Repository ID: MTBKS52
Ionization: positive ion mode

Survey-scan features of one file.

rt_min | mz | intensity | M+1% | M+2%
13.25 | 182.972 | 3.6e1 | - | -
13.25 | 101.012 | 1.5e1 | - | -
13.25 | 100.958 | 9.1e0 | - | -
13.26 | 182.975 | 3.4e1 | - | -
13.26 | 142.997 | 1.2e1 | - | -
13.26 | 140.963 | 1.1e1 | - | -
13.26 | 130.967 | 4.1e0 | - | -
13.26 | 108.528 | 3.0e0 | - | -
13.28 | 539.196 | 1.9e1 | - | -
13.28 | 487.349 | 1.3e1 | - | -
13.28 | 125.965 | 9.1e0 | - | -
13.28 | 391.827 | 3.0e0 | - | -
13.28 | 223.991 | 2.4e1 | - | -
13.28 | 149.028 | 1.1e1 | - | -
13.28 | 466.250 | 1.1e1 | - | -
13.28 | 100.046 | 3.0e0 | - | -
13.29 | 526.424 | 1.0e1 | - | -
13.30 | 447.257 | 4.2e1 | - | -
13.30 | 417.233 | 1.0e1 | - | -
13.31 | 101.074 | 2.0e1 | - | -
13.31 | 270.105 | 1.1e1 | - | -
13.32 | 144.987 | 1.3e1 | - | -
13.32 | 244.889 | 7.1e0 | - | -
13.32 | 484.269 | 6.1e0 | - | -
13.33 | 284.915 | 1.2e1 | - | -
13.33 | 158.001 | 7.1e0 | - | -
13.34 | 158.969 | 1.9e1 | - | -
13.34 | 391.827 | 3.0e0 | - | -
13.34 | 140.999 | 3.5e1 | - | -
13.34 | 110.018 | 2.2e1 | - | -
13.34 | 165.990 | 1.5e1 | - | -
13.34 | 101.009 | 9.1e0 | - | -
13.34 | 103.957 | 4.1e0 | - | -
13.35 | 312.269 | 3.3e1 | - | -
13.35 | 539.182 | 3.1e1 | - | -
13.35 | 101.070 | 1.6e1 | - | -
13.35 | 137.967 | 1.3e1 | - | -
13.36 | 337.280 | 1.9e1 | - | -
13.36 | 541.170 | 1.2e1 | - | -
13.36 | 473.263 | 4.1e0 | - | -
13.36 | 196.005 | 4.1e0 | - | -
13.36 | 102.038 | 4.1e0 | - | -
13.37 | 113.968 | 2.3e1 | - | -
13.37 | 108.026 | 3.8e0 | - | -
13.38 | 293.887 | 6.1e0 | - | -
13.38 | 102.125 | 6.1e0 | - | -
13.38 | 126.965 | 4.1e0 | - | -
13.38 | 112.353 | 3.7e0 | - | -
13.39 | 447.253 | 3.6e1 | - | -
13.39 | 537.197 | 9.1e0 | - | -
13.39 | 291.613 | 8.1e0 | - | -
13.39 | 166.987 | 6.1e0 | - | -
13.39 | 102.511 | 5.1e0 | - | -
13.39 | 114.013 | 8.1e0 | - | -
13.40 | 223.992 | 2.5e1 | - | -
13.40 | 103.966 | 3.0e0 | - | -
13.41 | 144.988 | 1.4e1 | - | -
13.42 | 186.985 | 2.6e1 | - | -
13.43 | 113.019 | 3.2e1 | - | -
13.43 | 161.983 | 5.1e0 | - | -
13.43 | 112.150 | 3.0e0 | - | -
13.44 | 185.993 | 1.1e1 | - | -
13.44 | 153.969 | 6.5e0 | - | -
13.45 | 102.095 | 8.1e0 | - | -
13.45 | 126.978 | 5.6e0 | - | -
13.45 | 465.269 | 3.9e1 | - | -
13.45 | 270.098 | 1.4e1 | - | -
13.46 | 243.892 | 3.2e1 | - | -
13.46 | 110.020 | 3.0e1 | - | -
13.46 | 539.199 | 2.6e1 | - | -
13.46 | 101.012 | 1.1e1 | - | -
13.46 | 102.134 | 6.1e0 | - | -
13.47 | 158.967 | 1.7e1 | - | -
13.47 | 256.916 | 1.3e1 | - | -
13.48 | 113.966 | 2.0e1 | - | -
13.48 | 165.992 | 1.9e1 | - | -
13.49 | 141.964 | 4.2e1 | - | -
13.50 | 312.265 | 2.6e1 | - | -
13.50 | 483.286 | 2.0e1 | - | -
13.50 | 117.960 | 1.5e1 | - | -
13.50 | 702.527 | 5.1e0 | - | -
13.50 | 182.966 | 2.8e1 | - | -
13.50 | 112.520 | 2.7e1 | - | -
13.50 | 878.615 | 4.1e0 | - | -
13.50 | 109.517 | 3.0e0 | - | -
13.51 | 245.886 | 2.0e1 | - | -
13.52 | 483.277 | 1.5e1 | - | -
13.52 | 195.993 | 4.1e0 | - | -
13.53 | 241.891 | 2.0e1 | - | -
13.53 | 506.266 | 1.1e1 | - | -
13.55 | 114.015 | 9.1e0 | - | -
13.55 | 101.960 | 6.1e0 | - | -
13.56 | 284.917 | 2.3e1 | - | -
13.56 | 337.277 | 1.4e1 | - | -
13.56 | 145.956 | 2.0e1 | - | -
13.56 | 594.599 | 6.1e0 | - | -
13.56 | 112.964 | 3.0e0 | - | -
13.58 | 185.986 | 1.7e1 | - | -
13.58 | 107.082 | 3.0e0 | - | -
13.59 | 113.969 | 2.1e1 | - | -
